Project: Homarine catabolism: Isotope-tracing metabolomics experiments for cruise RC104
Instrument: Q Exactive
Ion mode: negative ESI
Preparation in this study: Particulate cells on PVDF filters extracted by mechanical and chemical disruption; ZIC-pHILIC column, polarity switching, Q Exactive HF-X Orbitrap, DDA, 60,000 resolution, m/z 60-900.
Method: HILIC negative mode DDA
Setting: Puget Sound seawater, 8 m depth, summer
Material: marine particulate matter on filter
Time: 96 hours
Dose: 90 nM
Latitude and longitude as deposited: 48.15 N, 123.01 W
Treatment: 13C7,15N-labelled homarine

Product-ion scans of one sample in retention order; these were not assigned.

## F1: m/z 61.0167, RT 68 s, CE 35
<pre>
#1 60.9918/9999
</pre>

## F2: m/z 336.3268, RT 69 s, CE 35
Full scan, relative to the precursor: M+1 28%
<pre>
#1 58.0285/452
#2 66.0686/151
#3 76.0575/168
#4 84.9499/286
#5 127.1308/196
#6 147.0352/199
#7 189.8388/152
#8 189.9421/192
#9 233.1638/154
#10 274.9325/169
#11 295.9065/213
#12 336.3272/9999
</pre>

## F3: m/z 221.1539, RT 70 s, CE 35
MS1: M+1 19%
<pre>
#1 56.9945/186
#2 71.0489/59
#3 72.0525/56
#4 79.9259/50
#5 101.9795/64
#6 109.0796/52
#7 121.0284/73
#8 164.0836/81
#9 172.8254/53
#10 207.1388/134
#11 221.1542/9999
</pre>

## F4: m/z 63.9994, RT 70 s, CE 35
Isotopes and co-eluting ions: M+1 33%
<pre>
#1 62.9960/66
#2 63.9612/230
#3 63.9913/9999
#4 63.9994/2990
</pre>

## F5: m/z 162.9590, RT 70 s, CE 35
<pre>
#1 56.9946/9999
#2 121.0508/1009
#3 122.9664/3903
#4 140.9771/2695
#5 162.9593/803
</pre>

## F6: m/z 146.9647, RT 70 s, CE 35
<pre>
#1 61.9871/9999
</pre>

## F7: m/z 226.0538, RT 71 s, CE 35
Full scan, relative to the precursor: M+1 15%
<pre>
#1 57.0333/9726
#2 61.9872/662
#3 63.9612/349
#4 64.9691/538
#5 92.0494/707
#6 127.8962/324
#7 141.0005/2556
#8 156.0115/9999
#9 185.8732/301
#10 211.7664/339
#11 226.0538/6288
</pre>

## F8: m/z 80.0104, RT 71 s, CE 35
<pre>
#1 57.0628/8724
#2 61.9694/8062
#3 63.9612/9999
</pre>

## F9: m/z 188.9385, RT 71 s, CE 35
<pre>
#1 56.9946/8998
#2 59.9841/1606
#3 82.9529/1914
#4 162.9593/317
#5 188.9386/9999
</pre>

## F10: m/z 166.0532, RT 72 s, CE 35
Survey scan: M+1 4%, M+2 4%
<pre>
#1 79.9561/4589
#2 80.9639/356
#3 166.0533/9999
</pre>

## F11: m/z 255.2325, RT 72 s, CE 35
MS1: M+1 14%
<pre>
#1 255.2327/9999
</pre>

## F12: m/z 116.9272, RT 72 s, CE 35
<pre>
#1 60.9919/64
#2 73.0282/92
#3 90.0085/84
#4 99.9246/1661
#5 116.9274/9999
</pre>

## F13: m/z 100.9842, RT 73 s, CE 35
<pre>
#1 56.9945/9999
#2 60.9918/5100
#3 74.9924/1129
#4 84.9499/1167
</pre>

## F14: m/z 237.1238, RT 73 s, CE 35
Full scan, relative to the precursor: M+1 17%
<pre>
#1 104.0829/64
#2 110.0600/82
#3 124.0753/63
#4 150.1277/178
#5 180.1091/59
#6 184.9521/79
#7 193.1338/622
#8 219.1290/251
#9 237.1240/9999
</pre>

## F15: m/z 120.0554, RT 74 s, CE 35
<pre>
#1 61.9871/331
#2 65.9973/312
#3 71.1043/323
#4 78.9774/288
#5 79.0288/677
#6 120.0555/9999
</pre>

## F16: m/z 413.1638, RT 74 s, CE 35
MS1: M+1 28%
<pre>
#1 79.9561/1597
#2 96.9588/9999
#3 176.9855/520
#4 413.1636/7192
</pre>

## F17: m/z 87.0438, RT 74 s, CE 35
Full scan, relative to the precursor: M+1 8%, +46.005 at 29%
<pre>
#1 59.0475/286
#2 63.9734/303
#3 63.9760/379
#4 73.0106/259
#5 87.0439/9999
</pre>

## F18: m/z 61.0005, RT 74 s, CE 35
<pre>
#1 60.9918/9999
</pre>

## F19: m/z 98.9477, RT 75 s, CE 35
<pre>
#1 82.9528/259
#2 98.9478/9999
</pre>

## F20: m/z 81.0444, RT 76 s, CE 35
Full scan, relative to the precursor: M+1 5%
<pre>
#1 64.0180/566
#2 65.0133/1820
#3 81.0445/9999
</pre>

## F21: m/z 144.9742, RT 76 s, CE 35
<pre>
#1 57.0569/793
#2 77.0135/1177
#3 99.0803/1544
#4 118.0398/9999
</pre>

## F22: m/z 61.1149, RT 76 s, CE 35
<pre>
#1 60.9918/9999
</pre>

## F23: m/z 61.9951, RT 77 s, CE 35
<pre>
#1 61.9871/9999
#2 61.9951/2832
</pre>

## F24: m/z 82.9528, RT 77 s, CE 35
<pre>
#1 66.9580/495
#2 82.9529/9999
</pre>

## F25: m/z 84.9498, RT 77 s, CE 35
<pre>
#1 68.9550/489
#2 84.9499/9999
</pre>

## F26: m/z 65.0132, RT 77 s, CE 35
<pre>
#1 64.0054/348
#2 64.9690/186
#3 65.0133/9999
</pre>

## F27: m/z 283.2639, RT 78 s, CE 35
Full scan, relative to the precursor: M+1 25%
<pre>
#1 283.2640/9999
</pre>

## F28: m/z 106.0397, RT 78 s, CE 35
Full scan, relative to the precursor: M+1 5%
<pre>
#1 59.9953/442
#2 64.0180/1083
#3 65.0133/1290
#4 106.0398/9999
</pre>

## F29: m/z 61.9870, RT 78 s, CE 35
<pre>
#1 61.9871/9999
#2 61.9951/2859
</pre>

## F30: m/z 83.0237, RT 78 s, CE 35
<pre>
#1 66.9580/9668
#2 83.0238/9999
</pre>

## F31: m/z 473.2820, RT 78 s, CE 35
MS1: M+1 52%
<pre>
#1 96.9587/133
#2 112.1148/65
#3 118.9429/62
#4 200.8333/64
#5 205.1591/748
#6 283.3269/66
#7 379.3672/77
#8 416.8417/90
#9 457.2521/400
#10 473.2824/9999
</pre>

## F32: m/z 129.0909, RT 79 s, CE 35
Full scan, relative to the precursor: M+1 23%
<pre>
#1 51.6892/1327
#2 63.5667/1405
#3 72.1535/1451
#4 73.3573/1467
#5 84.7676/1503
#6 86.4669/1374
#7 96.0831/1698
#8 105.2672/1622
#9 116.6834/1396
#10 129.0912/9999
</pre>

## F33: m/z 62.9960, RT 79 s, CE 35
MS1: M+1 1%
<pre>
#1 62.9961/9999
</pre>

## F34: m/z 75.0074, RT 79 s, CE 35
<pre>
#1 52.0877/275
#2 55.0226/285
#3 59.8769/275
#4 59.9661/1831
#5 72.4519/312
#6 72.9919/465
#7 75.0075/9999
</pre>

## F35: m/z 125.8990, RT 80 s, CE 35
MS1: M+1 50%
<pre>
#1 50.9099/246
#2 76.7490/306
#3 86.6838/286
#4 96.9194/317
#5 119.8288/262
#6 123.5953/321
#7 125.8986/9999
</pre>

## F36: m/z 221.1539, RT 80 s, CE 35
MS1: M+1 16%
<pre>
#1 56.9946/89
#2 76.0992/59
#3 96.0736/58
#4 127.0753/95
#5 164.0831/66
#6 207.1384/134
#7 221.1541/9999
</pre>

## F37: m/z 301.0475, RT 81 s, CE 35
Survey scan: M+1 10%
<pre>
#1 79.9561/625
#2 80.9639/170
#3 89.8796/124
#4 96.9588/2639
#5 123.0439/166
#6 137.0198/630
#7 157.0262/1315
#8 177.0322/871
#9 181.0096/356
#10 197.0392/621
#11 201.0161/205
#12 217.0453/149
#13 221.0225/477
#14 241.0291/641
#15 244.8742/133
#16 261.0353/1594
#17 281.0417/1783
#18 301.0478/9999
</pre>

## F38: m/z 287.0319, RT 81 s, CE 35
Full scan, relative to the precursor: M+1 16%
<pre>
#1 59.0127/3342
#2 71.0490/2641
#3 97.0648/1483
#4 123.0042/1517
#5 143.0104/4860
#6 163.0168/9726
#7 183.0233/8002
#8 187.0004/1100
#9 188.9387/1378
#10 203.0297/5102
#11 207.0077/2834
#12 223.0362/1108
#13 227.0130/3100
#14 243.1755/2544
#15 247.0200/1794
#16 259.1193/1689
#17 267.0259/4301
#18 287.0329/9999
</pre>

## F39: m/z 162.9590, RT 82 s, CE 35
<pre>
#1 56.9945/9999
#2 121.0507/987
#3 122.9663/4106
#4 140.9771/2690
#5 162.9591/778
</pre>

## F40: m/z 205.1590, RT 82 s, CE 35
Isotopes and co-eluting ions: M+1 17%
<pre>
#1 56.9945/940
#2 59.9840/213
#3 166.0534/338
#4 189.1276/70
#5 205.1591/9999
</pre>

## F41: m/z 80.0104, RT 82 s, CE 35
<pre>
#1 53.9846/5121
#2 61.9693/9999
#3 68.9551/5193
#4 68.9806/4745
</pre>

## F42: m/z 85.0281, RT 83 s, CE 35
<pre>
#1 68.9551/9999
#2 85.0282/4497
</pre>

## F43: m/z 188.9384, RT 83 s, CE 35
<pre>
#1 56.9945/8910
#2 59.9841/1426
#3 82.9529/1472
#4 147.0665/300
#5 162.9592/392
#6 188.9386/9999
</pre>

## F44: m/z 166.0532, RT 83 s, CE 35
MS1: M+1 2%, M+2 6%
<pre>
#1 79.9561/4531
#2 80.9639/348
#3 166.0534/9999
</pre>

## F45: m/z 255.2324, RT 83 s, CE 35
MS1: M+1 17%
<pre>
#1 255.2327/9999
</pre>

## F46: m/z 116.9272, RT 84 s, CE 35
<pre>
#1 60.9919/83
#2 73.0282/121
#3 90.0085/118
#4 99.9245/1886
#5 116.9273/9999
</pre>

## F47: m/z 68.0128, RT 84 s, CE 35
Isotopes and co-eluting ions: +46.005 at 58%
<pre>
#1 50.0024/3322
#2 52.0948/165
#3 53.9516/147
#4 61.1310/140
#5 65.0699/150
#6 68.0129/9999
</pre>

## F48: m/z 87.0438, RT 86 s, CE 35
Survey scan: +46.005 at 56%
<pre>
#1 59.1616/315
#2 69.0082/322
#3 81.4146/283
#4 87.0439/9999
</pre>

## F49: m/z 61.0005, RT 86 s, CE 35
<pre>
#1 60.9918/9999
</pre>

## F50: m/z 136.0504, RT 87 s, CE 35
<pre>
#1 53.9321/3813
#2 57.0032/3991
#3 63.9613/6542
#4 78.0643/4060
#5 79.1115/4443
#6 136.0506/9999
</pre>

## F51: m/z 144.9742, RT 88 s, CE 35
<pre>
#1 56.2497/1606
#2 66.4964/1389
#3 66.5953/1322
#4 69.2697/1546
#5 69.3561/1813
#6 69.3582/1920
#7 72.3144/1814
#8 72.4060/1673
#9 75.6364/1463
#10 75.6621/1712
#11 77.1960/1608
#12 79.1399/2447
#13 82.7447/1428
#14 86.8587/1647
#15 96.7672/2081
#16 103.1814/1566
#17 118.0399/9999
#18 139.8695/1693
</pre>

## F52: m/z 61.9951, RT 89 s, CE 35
<pre>
#1 61.9871/9999
#2 61.9951/3095
</pre>

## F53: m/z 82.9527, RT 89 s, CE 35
<pre>
#1 66.9580/497
#2 82.9529/9999
</pre>

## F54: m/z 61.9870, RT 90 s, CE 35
<pre>
#1 60.9919/52
#2 61.9871/9999
#3 61.9952/3132
</pre>

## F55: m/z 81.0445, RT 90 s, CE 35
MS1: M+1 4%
<pre>
#1 64.0180/510
#2 65.0133/1938
#3 81.0446/9999
</pre>

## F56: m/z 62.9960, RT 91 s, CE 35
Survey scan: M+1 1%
<pre>
#1 60.9919/64
#2 62.9961/9999
</pre>

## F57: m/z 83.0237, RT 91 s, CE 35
<pre>
#1 66.9580/6115
#2 83.0238/9999
</pre>

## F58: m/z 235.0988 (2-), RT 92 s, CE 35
<pre>
#1 59.0126/776
#2 69.0333/443
#3 79.9561/8653
#4 95.9509/374
#5 96.9588/9999
#6 177.0912/4197
#7 190.0992/308
#8 191.0710/385
#9 207.0325/335
#10 207.1383/714
#11 217.0866/670
#12 217.1104/999
#13 217.1231/318
#14 218.0943/2322
#15 220.0969/954
#16 220.1464/492
#17 235.1003/3664
#18 411.1841/352
</pre>

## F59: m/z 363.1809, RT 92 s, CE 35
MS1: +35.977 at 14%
<pre>
#1 57.0333/3381
#2 59.0126/7631
#3 69.0333/3552
#4 71.0124/3762
#5 83.0489/6459
#6 93.0332/3259
#7 95.0489/7348
#8 97.0281/6083
#9 97.0645/3095
#10 109.0646/4751
#11 121.0644/4277
#12 123.0802/3325
#13 129.0544/3305
#14 147.0803/3088
#15 149.0959/3652
#16 217.9080/5004
#17 345.1695/4299
#18 363.1812/9999
</pre>

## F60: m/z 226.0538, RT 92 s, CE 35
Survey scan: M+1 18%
<pre>
#1 57.0333/8119
#2 61.9872/507
#3 63.9613/366
#4 79.0311/307
#5 79.9561/760
#6 92.0493/649
#7 136.8560/306
#8 141.0005/2815
#9 151.0391/343
#10 156.0115/9999
#11 182.1257/999
#12 218.8743/613
#13 218.8873/921
#14 226.0539/5405
</pre>

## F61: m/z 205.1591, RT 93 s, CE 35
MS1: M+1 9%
<pre>
#1 56.9946/677
#2 59.9841/159
#3 79.9561/77
#4 96.9588/55
#5 161.0600/90
#6 161.0963/50
#7 166.0536/341
#8 189.1276/83
#9 205.1592/9999
</pre>

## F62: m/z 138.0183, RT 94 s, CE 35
<pre>
#1 54.7069/405
#2 58.8619/635
#3 59.8559/421
#4 72.2845/402
#5 72.3422/501
#6 74.3473/428
#7 82.6769/429
#8 86.6668/406
#9 92.7934/453
#10 108.0205/3601
#11 112.8016/464
#12 119.7287/422
#13 138.0185/9999
</pre>

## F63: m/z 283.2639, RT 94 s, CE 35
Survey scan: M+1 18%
<pre>
#1 111.0803/81
#2 171.1018/315
#3 185.1174/74
#4 201.1126/58
#5 211.1332/84
#6 239.1649/86
#7 265.1808/256
#8 283.2640/9999
</pre>

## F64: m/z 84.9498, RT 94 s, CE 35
<pre>
#1 68.9550/412
#2 84.9499/9999
</pre>

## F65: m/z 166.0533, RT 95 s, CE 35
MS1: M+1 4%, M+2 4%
<pre>
#1 79.9561/4653
#2 80.9639/369
#3 166.0534/9999
</pre>

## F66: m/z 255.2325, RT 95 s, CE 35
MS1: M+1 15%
<pre>
#1 255.2327/9999
</pre>

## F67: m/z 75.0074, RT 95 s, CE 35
<pre>
#1 56.3456/323
#2 59.5600/349
#3 59.9661/1080
#4 61.0938/333
#5 63.6969/401
#6 75.0075/9999
</pre>

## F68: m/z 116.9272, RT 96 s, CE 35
<pre>
#1 73.0282/128
#2 90.0083/127
#3 99.9245/1822
#4 116.9273/9999
</pre>

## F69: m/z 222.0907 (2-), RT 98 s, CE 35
<pre>
#1 79.9561/9999
#2 95.9511/544
#3 96.9589/8905
#4 159.0230/318
#5 207.0327/304
#6 222.0910/2536
</pre>

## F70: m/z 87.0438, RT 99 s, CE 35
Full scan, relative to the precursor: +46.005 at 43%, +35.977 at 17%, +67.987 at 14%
<pre>
#1 55.1437/299
#2 87.0438/9999
</pre>

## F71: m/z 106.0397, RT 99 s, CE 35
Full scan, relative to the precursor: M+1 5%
<pre>
#1 59.9953/259
#2 64.0180/1053
#3 65.0133/1389
#4 79.0289/61
#5 106.0398/9999
</pre>

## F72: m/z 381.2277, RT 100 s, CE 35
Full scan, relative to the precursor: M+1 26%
<pre>
#1 59.0126/3337
#2 69.0334/1576
#3 71.0126/1116
#4 72.9918/5180
#5 81.0333/939
#6 83.0489/1118
#7 95.0490/1409
#8 97.0282/970
#9 109.0645/1150
#10 111.0438/875
#11 115.0388/4970
#12 123.0439/952
#13 135.0804/1750
#14 145.0496/2353
#15 149.0960/931
#16 167.1069/1505
#17 195.1019/1726
#18 381.2278/9999
</pre>

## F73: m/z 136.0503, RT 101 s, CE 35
<pre>
#1 63.9611/9930
#2 65.9972/7889
#3 70.1009/6595
#4 82.8673/5947
#5 93.0332/9999
#6 94.0651/5913
#7 102.8993/6800
#8 136.0511/9956
</pre>

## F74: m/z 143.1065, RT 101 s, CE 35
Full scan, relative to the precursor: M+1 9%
<pre>
#1 76.9900/185
#2 90.9605/142
#3 99.9245/380
#4 140.9416/123
#5 143.1067/9999
</pre>
